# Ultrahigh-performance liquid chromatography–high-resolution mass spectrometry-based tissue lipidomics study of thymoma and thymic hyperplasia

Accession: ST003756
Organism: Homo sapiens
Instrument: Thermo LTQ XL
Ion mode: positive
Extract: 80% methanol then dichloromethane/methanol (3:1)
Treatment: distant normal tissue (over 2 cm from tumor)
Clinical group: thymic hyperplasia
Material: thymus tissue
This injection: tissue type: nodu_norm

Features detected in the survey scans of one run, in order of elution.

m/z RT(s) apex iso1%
860.731 897 5.6e3 -
628.599 897 4.7e3 -
705.720 897 3.4e3 -
830.704 898 8.7e3 45
844.675 899 1.4e4 52
902.741 899 8.4e3 -
744.669 899 7.9e3 47
102.129 899 4.2e3 -
712.606 899 3.3e3 -
958.805 900 4.7e4 48
930.774 900 4.0e4 58
774.271 900 3.5e4 45
956.788 900 2.0e4 57
568.564 900 9.4e3 -
966.830 900 9.4e3 67
870.691 900 7.1e3 83
136.061 900 6.1e3 -
716.638 900 5.9e3 46
1018.859 900 5.6e3 -
818.660 900 5.1e3 -
726.622 900 3.7e3 -
991.833 900 3.2e3 -
610.538 900 3.1e3 -
992.844 901 1.3e4 66
800.303 901 6.6e3 -
801.304 901 5.6e3 -
941.797 903 2.8e4 32
913.765 903 1.8e4 -
803.699 903 1.3e4 49
964.814 903 1.2e4 57
894.691 903 4.6e3 -
916.783 903 4.1e3 -
1020.765 903 4.0e3 -
670.609 903 3.9e3 -
660.662 903 3.3e3 -
974.748 904 3.3e4 52
643.632 904 8.6e3 -
816.633 904 6.1e3 -
1020.642 904 3.5e3 -
835.717 904 3.3e3 -
837.679 905 4.8e4 44
203.927 905 8.5e3 -
198.744 905 5.8e3 -
204.178 905 4.1e3 -
857.664 905 3.1e3 -
885.661 906 5.8e4 44
773.273 906 5.5e4 -
667.669 906 3.6e4 43
816.668 906 1.7e4 39
953.647 906 1.3e4 32
827.674 906 1.2e4 92
604.600 906 5.0e3 -
794.977 906 4.1e3 -
853.654 906 3.9e3 -
429.267 906 3.8e3 -
816.819 906 3.5e3 -
965.839 906 3.3e3 -
709.614 906 3.1e3 -
815.437 906 2.9e3 -
940.794 907 5.2e4 -
828.690 907 1.6e4 51
815.769 907 1.3e4 46
682.596 907 1.2e4 45
196.864 907 9.7e3 -
1019.639 907 7.0e3 -
111.055 907 3.6e3 -
1074.812 907 3.0e3 -
912.762 908 2.7e4 -
710.627 908 1.6e4 48
736.642 908 1.3e4 33
701.569 908 5.3e3 50
482.952 908 5.1e3 -
808.700 908 4.7e3 -
817.668 908 3.8e3 -
1046.779 908 3.8e3 -
644.636 908 3.6e3 -
636.554 908 3.1e3 -
828.645 909 7.2e3 40
708.611 909 6.8e3 -
734.627 909 4.0e3 -
150.112 909 3.6e3 -
980.847 909 3.4e3 -
532.543 910 2.3e4 37
637.658 910 1.6e4 33
950.799 910 1.5e4 69
805.809 910 7.6e3 48
746.626 910 7.1e3 46
762.660 910 5.0e3 -
624.234 910 3.3e3 -
802.630 911 2.5e4 43
922.767 911 7.8e3 75
268.299 911 4.8e3 -
549.569 911 4.6e3 -
1008.820 911 4.4e3 -
809.703 911 3.2e3 -
566.549 911 3.2e3 -
684.647 911 3.1e3 -
618.138 911 2.9e3 -
196.869 912 8.3e3 -
884.730 912 4.1e3 -
